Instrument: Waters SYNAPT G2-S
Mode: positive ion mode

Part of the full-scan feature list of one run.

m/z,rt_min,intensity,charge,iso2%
123.056,0.76,2.1e3,-,-
332.096,0.76,1.7e3,-,-
146.118,0.76,1.7e3,-,-
215.053,0.76,1.2e3,-,-
219.049,0.76,9.3e2,-,-
118.062,0.76,7.6e2,-,-
260.150,0.84,2.4e3,-,-
204.086,0.84,2.1e3,-,-
152.071,0.84,2.0e3,-,-
255.095,0.84,2.0e3,-,-
164.071,0.84,2.0e3,-,-
258.980,0.84,1.2e3,-,-
423.146,0.84,1.2e3,-,-
127.051,0.84,8.6e2,-,-
112.040,0.90,2.1e3,-,-
313.063,0.90,1.5e3,1,-
230.081,0.90,1.4e3,-,-
491.085,0.90,1.0e3,-,-
243.047,0.90,9.3e2,-,-
241.082,0.90,7.1e2,-,-
183.077,0.90,6.7e2,-,-
202.107,0.90,5.7e2,-,-
231.145,0.98,2.6e3,-,-
230.139,0.98,2.0e3,-,-
124.051,0.98,1.9e3,-,-
160.097,0.98,1.7e3,-,-
349.139,0.98,1.4e3,-,-
286.072,0.98,1.1e3,-,-
261.988,0.98,7.6e2,-,-
376.110,0.98,7.0e2,-,-
383.094,1.04,2.7e3,-,-
147.044,1.04,2.5e3,-,-
230.114,1.04,2.4e3,-,-
122.025,1.04,1.9e3,-,-
229.032,1.04,1.7e3,-,-
354.129,1.04,1.4e3,-,-
227.138,1.04,1.3e3,-,-
154.087,1.04,1.3e3,-,-
137.060,1.04,1.2e3,-,-
197.006,1.04,1.2e3,-,-
154.061,1.04,1.2e3,-,-
283.164,1.04,1.0e3,-,-
124.992,1.04,8.6e2,-,-
185.103,1.10,2.7e3,-,-
172.097,1.10,2.5e3,-,-
238.093,1.10,1.4e3,-,-
200.092,1.10,9.8e2,-,-
151.039,1.10,5.6e2,-,-
269.111,1.18,2.6e3,-,-
112.051,1.18,2.5e3,-,-
121.065,1.18,2.1e3,-,-
235.080,1.18,2.1e3,-,-
136.932,1.18,2.0e3,-,-
184.097,1.18,1.8e3,-,-
224.067,1.18,1.4e3,-,-
230.046,1.18,1.3e3,-,-
310.101,1.18,1.2e3,-,-
261.094,1.18,1.2e3,-,-
228.085,1.18,1.1e3,-,-
366.176,1.18,1.1e3,-,-
442.106,1.18,1.0e3,-,-
308.084,1.18,8.5e2,-,-
280.091,1.18,7.0e2,-,-
276.180,1.18,6.9e2,-,-
212.128,1.18,5.0e2,-,-
224.104,1.18,4.5e2,-,-
150.056,1.23,2.6e3,-,-
167.081,1.23,1.5e3,-,-
169.097,1.23,1.4e3,-,-
163.087,1.23,1.4e3,-,-
339.093,1.23,1.1e3,-,-
271.041,1.23,1.1e3,-,-
149.071,1.23,1.1e3,-,-
153.055,1.23,1.1e3,-,-
408.126,1.23,9.2e2,-,-
189.013,1.23,8.9e2,-,-
274.164,1.23,7.4e2,-,-
254.100,1.23,6.2e2,-,-
123.093,1.23,6.0e2,-,-
176.044,1.23,5.4e2,-,-
190.051,1.23,5.0e2,-,-
375.187,1.23,4.2e2,-,-
253.116,1.31,2.5e3,-,-
196.058,1.31,1.8e3,-,-
185.092,1.31,1.7e3,-,-
213.087,1.31,1.5e3,-,-
171.063,1.31,1.5e3,-,-
237.086,1.31,1.4e3,-,-
363.030,1.31,1.3e3,-,-
356.170,1.31,5.6e2,-,-
135.056,1.31,5.3e2,-,-
108.045,1.37,2.0e3,-,-
199.058,1.37,1.9e3,-,-
165.016,1.37,1.8e3,-,-
166.123,1.37,1.3e3,-,-
189.044,1.37,1.3e3,-,-
215.972,1.37,6.6e2,-,-
144.992,1.37,6.3e2,-,-
164.930,1.37,3.7e2,-,-
140.082,1.45,2.2e3,-,-
159.065,1.45,2.0e3,-,-
283.080,1.45,8.1e2,-,-
295.090,1.51,2.4e3,-,-
137.988,1.51,1.2e3,-,-
322.037,1.51,1.1e3,-,-
406.096,1.51,8.4e2,-,-
112.076,1.51,7.0e2,-,-
151.922,1.51,6.9e2,-,-
164.987,1.51,6.7e2,-,-
191.940,1.51,5.8e2,-,-
126.972,1.51,5.6e2,-,-
136.049,1.51,5.3e2,-,-
279.094,1.57,2.4e3,-,-
196.134,1.57,1.9e3,-,-
209.042,1.57,1.8e3,-,-
190.934,1.57,1.3e3,-,-
195.913,1.57,1.2e3,-,-
190.047,1.57,9.4e2,-,-
227.054,1.57,9.2e2,-,-
215.103,1.57,8.3e2,-,-
342.117,1.70,1.1e3,-,-
131.051,1.78,2.6e3,-,-
132.066,1.78,2.0e3,-,-
162.022,1.78,1.6e3,-,-
100.076,1.84,2.7e3,-,-
241.119,1.84,2.6e3,-,-
183.064,1.84,2.4e3,-,-
126.056,1.84,2.0e3,-,-
358.109,1.84,1.8e3,-,-
254.139,1.84,1.7e3,-,-
148.076,1.84,1.4e3,-,-
206.118,1.92,2.6e3,-,-
299.109,1.92,2.6e3,-,-
224.128,1.92,2.2e3,-,-
440.154,1.92,2.2e3,-,-
293.112,1.92,2.1e3,-,-
249.123,1.92,2.0e3,-,-
210.076,1.92,2.0e3,-,-
134.097,1.92,1.9e3,-,-
223.109,1.92,1.9e3,-,-
215.139,1.92,1.8e3,-,-
225.124,1.98,2.7e3,-,-
234.112,1.98,2.7e3,-,-
187.108,1.98,2.6e3,-,-
161.071,1.98,2.6e3,-,-
368.099,1.98,2.6e3,-,-
453.100,1.98,2.5e3,-,-
216.102,1.98,2.5e3,-,-
267.083,1.98,2.5e3,-,-
396.128,1.98,2.1e3,-,-
244.096,1.98,1.9e3,-,-
265.069,1.98,1.8e3,-,-
370.113,1.98,1.5e3,-,-
161.060,1.98,1.4e3,-,-
427.120,2.04,2.7e3,-,-
425.103,2.04,2.6e3,-,-
119.050,2.04,2.6e3,-,-
218.117,2.04,2.4e3,-,-
264.123,2.04,2.2e3,-,-
199.095,2.04,2.2e3,-,-
246.111,2.04,2.2e3,-,-
306.134,2.04,2.1e3,-,-
290.103,2.04,2.1e3,-,-
182.118,2.04,2.0e3,-,-
297.093,2.04,2.0e3,-,-
428.157,2.04,2.0e3,-,-
123.081,2.04,1.9e3,-,-
269.100,2.04,1.9e3,-,-
227.089,2.04,1.9e3,-,-
235.058,2.13,2.7e3,-,-
211.096,2.13,2.6e3,-,-
369.115,2.13,2.2e3,-,-
205.048,2.13,1.9e3,-,-
248.128,2.13,1.8e3,-,-
465.136,2.13,1.8e3,-,-
387.161,2.13,1.7e3,-,-
279.083,2.13,1.7e3,-,-
450.138,2.13,1.5e3,-,-
231.063,2.13,1.4e3,-,-
467.116,2.13,1.3e3,-,-
300.088,2.13,1.2e3,-,-
105.070,2.18,1.7e3,-,-
380.099,2.18,1.6e3,-,-
415.156,2.18,1.4e3,-,-
479.114,2.27,1.2e3,-,-
438.138,2.33,1.7e3,-,-
371.130,2.41,1.9e3,-,-
328.118,2.41,1.8e3,-,-
224.030,2.41,1.8e3,-,-
182.058,2.41,1.6e3,-,-
275.090,2.41,1.5e3,-,-
179.107,2.41,1.5e3,-,-
449.142,2.41,1.1e3,-,-
453.137,2.47,2.3e3,-,-
263.089,2.47,2.3e3,-,-
139.076,2.47,2.1e3,-,-
203.070,2.47,2.0e3,-,-
318.227,2.47,1.8e3,-,-
305.099,2.47,1.7e3,-,-
297.130,2.47,1.4e3,-,-
233.117,2.47,1.3e3,-,-
237.111,2.47,1.2e3,-,-
436.122,2.47,1.1e3,-,-
451.158,2.47,1.1e3,-,-
273.075,2.53,1.4e3,-,-
245.079,2.53,1.4e3,-,-
475.118,2.53,1.2e3,-,-
291.120,2.53,1.1e3,-,-
477.135,2.53,1.1e3,-,-
221.117,2.53,8.2e2,-,-
309.132,2.61,2.7e3,-,-
242.079,2.61,2.7e3,-,-
419.094,2.61,2.3e3,-,-
235.096,2.61,2.2e3,-,-
277.106,2.61,2.1e3,-,-
131.086,2.61,2.0e3,-,-
453.173,2.61,1.7e3,-,-
193.122,2.61,1.4e3,-,-
290.138,2.61,1.1e3,-,-
229.086,2.61,1.1e3,-,-
261.112,2.61,9.1e2,-,-
519.147,2.61,8.4e2,-,-
433.111,2.67,2.4e3,-,-
493.167,2.67,2.3e3,-,-
445.167,2.67,1.8e3,-,-
277.142,2.67,1.2e3,-,-
321.096,2.67,7.8e2,-,-
121.065,2.75,2.0e3,-,-
133.065,2.75,1.8e3,-,-
133.102,2.75,1.7e3,-,-
447.128,2.75,1.1e3,-,-
370.128,2.75,1.1e3,-,-
173.097,2.75,1.1e3,-,-
217.122,2.80,8.9e2,-,-
143.086,2.80,8.0e2,-,-
231.064,2.94,2.6e3,-,-
186.113,2.94,1.5e3,-,-
427.194,2.94,1.4e3,-,-
263.128,2.94,1.4e3,-,-
234.113,2.94,9.6e2,-,-
222.112,2.94,7.4e2,-,-
405.078,2.94,5.6e2,-,-
189.091,3.00,2.7e3,-,-
405.115,3.00,2.2e3,-,-
331.229,3.00,1.8e3,-,-
161.096,3.00,1.8e3,-,-
239.126,3.00,1.2e3,-,-
278.104,3.00,6.0e2,-,-
284.092,3.00,4.9e2,-,-
331.135,3.08,2.3e3,-,-
464.159,3.08,2.2e3,-,-
247.133,3.08,1.8e3,-,-
467.150,3.08,1.7e3,-,-
339.140,3.08,1.6e3,-,-
273.075,3.08,1.6e3,-,-
235.132,3.08,1.1e3,-,-
417.115,3.08,1.1e3,-,-
353.119,3.08,9.8e2,-,-
289.105,3.08,9.7e2,-,-
374.252,3.08,9.5e2,-,-
201.092,3.08,9.0e2,-,-
134.060,3.08,8.9e2,-,-
182.058,3.08,8.3e2,-,-
299.091,3.08,7.8e2,-,-
317.101,3.08,7.3e2,-,-
230.080,3.14,2.5e3,-,-
219.101,3.14,2.4e3,-,-
217.085,3.14,1.7e3,-,-
261.077,3.14,8.8e2,-,-
414.268,3.14,7.1e2,-,-
247.095,3.22,2.6e3,-,-
306.169,3.22,1.2e3,-,-
201.956,3.22,9.5e2,-,-
116.071,3.22,6.6e2,-,-
203.107,3.28,1.7e3,-,-
279.120,3.28,1.3e3,-,-
244.098,3.28,9.3e2,-,-
429.118,3.28,5.8e2,-,-
152.986,3.28,5.0e2,-,-
305.185,3.36,2.1e3,-,-
137.096,3.36,2.0e3,-,-
291.120,3.36,1.5e3,-,-
333.130,3.36,1.3e3,-,-
319.115,3.36,1.1e3,-,-
381.115,3.42,2.3e3,-,-
447.196,3.42,2.0e3,-,-
347.069,3.42,1.5e3,-,-
326.194,3.42,1.1e3,-,-
227.070,3.42,9.7e2,-,-
229.142,3.42,7.0e2,-,-
390.077,3.48,1.4e3,-,-
295.096,3.48,1.3e3,-,-
352.210,3.48,7.3e2,-,-
109.102,3.48,6.8e2,-,-
393.113,3.48,6.3e2,-,-
465.136,3.48,5.6e2,-,-
321.095,3.56,1.9e3,-,-
272.090,3.56,1.2e3,-,-
401.141,3.56,1.2e3,-,-
110.976,3.56,8.8e2,-,-
273.107,3.56,5.4e2,-,-
375.103,3.56,5.2e2,-,-
187.126,3.56,3.3e2,-,-
183.100,3.61,2.4e3,-,-
461.103,3.61,1.8e3,-,-
231.136,3.61,1.7e3,-,-
394.196,3.61,1.0e3,-,-
173.096,3.61,5.5e2,-,-
191.941,3.69,2.3e3,-,-
329.098,3.69,1.5e3,-,-
173.080,3.69,9.2e2,-,-
151.039,3.69,5.8e2,-,-
316.117,3.75,1.0e3,-,-
271.151,3.83,2.3e3,-,-
273.113,3.83,8.1e2,-,-
335.146,3.83,6.7e2,-,-
487.121,3.83,6.6e2,-,-
273.076,3.89,1.8e3,-,-
421.146,3.89,1.6e3,-,-
419.096,3.89,9.3e2,-,-
209.929,3.89,8.1e2,-,-
367.137,3.95,1.3e3,-,-
208.018,3.95,9.9e2,-,-
471.184,4.03,2.5e3,-,-
302.197,4.03,1.8e3,-,-
423.125,4.03,1.5e3,-,-
223.131,4.03,1.4e3,-,-
233.013,4.03,1.4e3,-,-
132.082,4.03,9.9e2,-,-
245.116,4.03,5.3e2,-,-
364.060,4.08,2.1e3,-,-
531.145,4.08,1.1e3,-,-
303.079,4.08,6.5e2,-,-
411.164,4.08,4.7e2,-,-
271.093,4.08,4.3e2,-,-
309.179,4.08,4.2e2,-,-
184.885,4.08,3.6e2,-,-
473.198,4.16,2.4e3,-,-
233.116,4.16,1.9e3,-,-
457.202,4.16,1.7e3,-,-
273.110,4.16,1.2e3,-,-
455.187,4.16,1.1e3,-,-
153.022,4.16,4.9e2,-,-
313.108,4.16,3.9e2,-,-
149.096,4.22,2.0e3,-,-
219.064,4.22,1.8e3,-,-
237.110,4.22,1.1e3,-,-
301.077,4.22,8.0e2,-,-
232.997,4.22,5.3e2,-,-
215.106,4.22,4.6e2,-,-
161.133,4.22,4.2e2,-,-
209.115,4.30,2.1e3,-,-
247.132,4.30,1.2e3,-,-
353.158,4.30,8.7e2,-,-
159.117,4.30,8.2e2,-,-
229.155,4.30,7.9e2,-,-
201.127,4.30,3.4e2,-,-
283.094,4.36,2.6e3,-,-
469.203,4.36,2.3e3,-,-
461.107,4.36,1.9e3,-,-
199.021,4.36,1.6e3,-,-
118.066,4.36,1.5e3,-,-
435.126,4.36,1.1e3,-,-
177.128,4.36,1.1e3,-,-
138.055,4.36,9.6e2,-,-
269.105,4.36,8.6e2,-,-
171.149,4.36,6.9e2,-,-
175.075,4.36,6.7e2,-,-
187.127,4.36,4.6e2,-,-
165.090,4.42,1.7e3,-,-
275.091,4.42,1.1e3,-,-
137.060,4.42,7.2e2,-,-
145.104,4.42,6.9e2,-,-
189.128,4.42,3.4e2,-,-
140.069,4.50,2.4e3,-,-
450.175,4.50,2.3e3,-,-
301.161,4.50,2.1e3,-,-
147.117,4.50,1.9e3,-,-
275.126,4.50,1.7e3,-,-
387.161,4.50,1.6e3,-,-
175.112,4.50,1.4e3,-,-
356.242,4.50,1.1e3,-,-
159.957,4.50,8.0e2,-,-
173.133,4.50,2.9e2,-,-
253.194,4.55,2.3e3,-,-
391.133,4.55,2.2e3,-,-
236.939,4.55,1.4e3,-,-
148.112,4.55,9.0e2,-,-
124.956,4.55,4.4e2,-,-
233.081,4.55,4.1e2,-,-
235.132,4.63,2.6e3,-,-
293.135,4.63,2.5e3,-,-
379.099,4.63,2.1e3,-,-
489.131,4.63,4.8e2,-,-
153.069,4.63,4.6e2,-,-
213.922,4.63,3.3e2,-,-
225.111,4.63,3.2e2,-,-
461.147,4.69,1.4e3,-,-
205.122,4.69,9.5e2,-,-
117.935,4.69,9.2e2,-,-
